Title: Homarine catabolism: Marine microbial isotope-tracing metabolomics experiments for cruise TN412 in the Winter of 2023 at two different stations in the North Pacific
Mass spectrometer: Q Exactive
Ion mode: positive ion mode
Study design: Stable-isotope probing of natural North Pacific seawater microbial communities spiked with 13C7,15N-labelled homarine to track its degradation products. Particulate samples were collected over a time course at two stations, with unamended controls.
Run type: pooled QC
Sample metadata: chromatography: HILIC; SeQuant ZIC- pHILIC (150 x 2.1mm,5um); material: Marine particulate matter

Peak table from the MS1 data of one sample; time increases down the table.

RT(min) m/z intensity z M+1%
11.36 272.970 1.4e5 - -
11.36 210.076 1.3e5 - -
11.36 138.939 4.5e4 - -
11.36 180.999 4.3e4 - -
11.36 241.004 4.1e4 - -
11.36 102.128 4.1e4 - -
11.38 294.155 1.7e5 - -
11.38 206.907 4.0e4 - -
11.38 303.959 3.9e4 - -
11.39 204.910 7.2e4 - -
11.41 94.546 9.7e4 - -
11.41 91.030 5.3e4 - -
11.41 284.927 4.6e4 - -
11.42 124.004 7.1e4 - -
11.42 161.063 6.1e4 - -
11.44 61.040 2.6e5 - -
11.44 137.082 1.2e5 - -
11.44 123.067 8.9e4 - -
11.44 163.098 5.3e4 - -
11.44 112.175 3.2e4 - -
11.46 180.073 8.3e4 - -
11.46 302.925 4.0e4 - -
11.46 257.267 3.2e4 - -
11.47 99.045 6.0e4 - -
11.47 238.988 4.4e4 - -
11.47 146.081 3.3e4 - -
11.49 60.058 6.7e4 - -
11.49 165.001 4.6e4 - -
11.49 297.049 4.3e4 - -
11.49 93.045 3.4e4 - -
11.49 230.090 3.3e4 - -
11.49 193.134 3.2e4 - -
11.50 204.942 4.3e4 - -
11.50 223.097 3.7e4 - -
11.50 204.123 3.4e4 - -
11.50 233.063 3.1e4 - -
11.50 170.027 3.1e4 - -
11.52 259.148 3.9e4 - -
11.54 86.097 2.3e5 - -
11.54 220.118 1.1e5 - -
